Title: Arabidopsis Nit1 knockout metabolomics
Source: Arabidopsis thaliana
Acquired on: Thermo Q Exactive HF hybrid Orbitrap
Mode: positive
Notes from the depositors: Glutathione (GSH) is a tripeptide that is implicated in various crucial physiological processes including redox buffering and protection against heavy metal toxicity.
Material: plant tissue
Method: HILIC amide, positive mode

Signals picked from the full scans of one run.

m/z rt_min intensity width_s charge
118.0322 5.46 3.1e6 3 1
402.1221 5.46 2.9e6 3 1
240.0691 5.46 2.6e6 3 1
357.1042 5.46 1.8e6 4 -
807.3455 5.46 1.6e6 5 1
366.1777 5.46 1.3e6 5 1
390.2128 5.46 6.9e5 2 -
118.0652 5.46 2.9e6 13 1
102.1278 5.46 2.9e6 2 -
341.1632 5.46 2.3e6 3 1
703.1489 5.46 1.9e6 4 -
253.1284 5.46 1.7e6 5 1
103.0544 5.46 1.7e6 4 -
552.2082 5.46 1.0e6 3 1
556.2397 5.46 9.9e5 6 1
83.0605 5.46 9.5e5 12 -
234.1239 5.46 9.3e5 3 1
380.0464 5.46 6.2e5 4 -
93.0700 5.46 6.1e5 5 -
736.3180 5.46 5.8e5 7 1
126.0663 5.47 1.5e6 3 -
279.1199 5.48 1.2e6 4 1
72.0809 5.48 5.3e5 4 -
130.0652 5.49 2.3e6 5 -
85.1323 5.49 1.7e6 3 -
147.0753 5.49 1.7e6 48 -
458.2389 5.49 9.5e5 3 1
397.1648 5.49 9.3e5 7 1
414.1618 5.49 7.0e5 5 -
460.1455 5.49 5.9e5 2 -
307.1767 5.50 3.2e6 4 1
357.1237 5.50 2.8e6 3 -
358.1346 5.50 1.7e6 7 -
441.0998 5.50 9.8e5 3 -
105.0700 5.50 6.6e5 3 -
358.0798 5.50 6.4e5 8 -
247.1478 5.50 5.6e5 3 -
207.0754 5.50 5.3e5 5 -
77.0389 5.50 6.9e5 6 -
453.1034 5.51 2.3e6 3 1
436.0766 5.51 9.4e5 3 -
340.0793 5.52 4.0e6 6 -
321.1085 5.52 4.0e6 3 1
175.0392 5.52 3.4e6 6 1
96.0809 5.52 3.0e6 3 1
147.0442 5.52 2.7e6 9 -
91.0543 5.52 2.1e6 5 1
146.0635 5.52 2.0e6 6 -
92.0370 5.52 1.3e6 3 -
225.0759 5.52 1.2e6 5 -
229.1072 5.52 6.9e5 4 -
457.2070 5.52 5.2e5 5 -
148.0791 5.53 4.7e6 3 1
89.5264 5.53 3.0e6 7 -
89.5282 5.53 2.1e6 7 -
119.0493 5.53 1.6e6 6 -
310.1324 5.53 1.5e6 3 -
395.1311 5.53 1.4e6 4 1
378.1022 5.53 9.9e5 4 -
515.2244 5.53 5.7e5 3 -
84.0809 5.53 3.3e6 2 -
647.2718 5.54 2.1e6 4 1
339.0713 5.54 1.2e6 9 -
191.1431 5.54 1.2e6 4 1
496.1314 5.54 5.6e5 5 -
478.2933 5.54 5.6e5 4 -
406.1710 5.55 1.7e6 3 1
74.0714 5.56 4.4e6 4 -
84.0809 5.56 3.4e6 1 1
440.1305 5.56 7.8e5 2 1
411.1267 5.56 6.4e5 2 -
428.1555 5.56 6.3e5 3 -
466.2932 5.56 5.8e5 4 -
385.1246 5.56 5.0e6 7 -
156.1133 5.56 4.4e6 5 -
364.0724 5.56 2.8e6 7 1
488.1405 5.56 1.3e6 6 1
235.1001 5.56 1.1e6 4 -
467.2028 5.56 1.0e6 4 1
178.0499 5.56 7.5e5 3 -
381.0399 5.56 6.0e5 7 -
84.0809 5.58 2.9e6 2 -
102.1279 5.59 2.7e6 5 -
130.0976 5.59 1.8e6 2 -
719.1229 5.59 8.1e5 7 -
77.0390 5.59 5.7e5 10 -
124.0871 5.59 5.5e5 13 -
380.0464 5.60 1.4e6 7 -
101.0792 5.60 5.6e5 79 -
118.0652 5.61 2.2e6 5 -
287.1104 5.62 3.7e6 3 1
129.1023 5.62 2.6e6 2 -
229.1072 5.62 1.1e6 3 1
627.1902 5.62 8.0e5 3 1
69.2899 5.62 7.0e5 4 -
368.1919 5.63 3.5e6 3 1
561.1948 5.63 1.1e6 4 -
373.1474 5.63 1.0e6 3 1
129.1023 5.65 2.4e6 3 -
556.2397 5.65 1.9e6 4 1
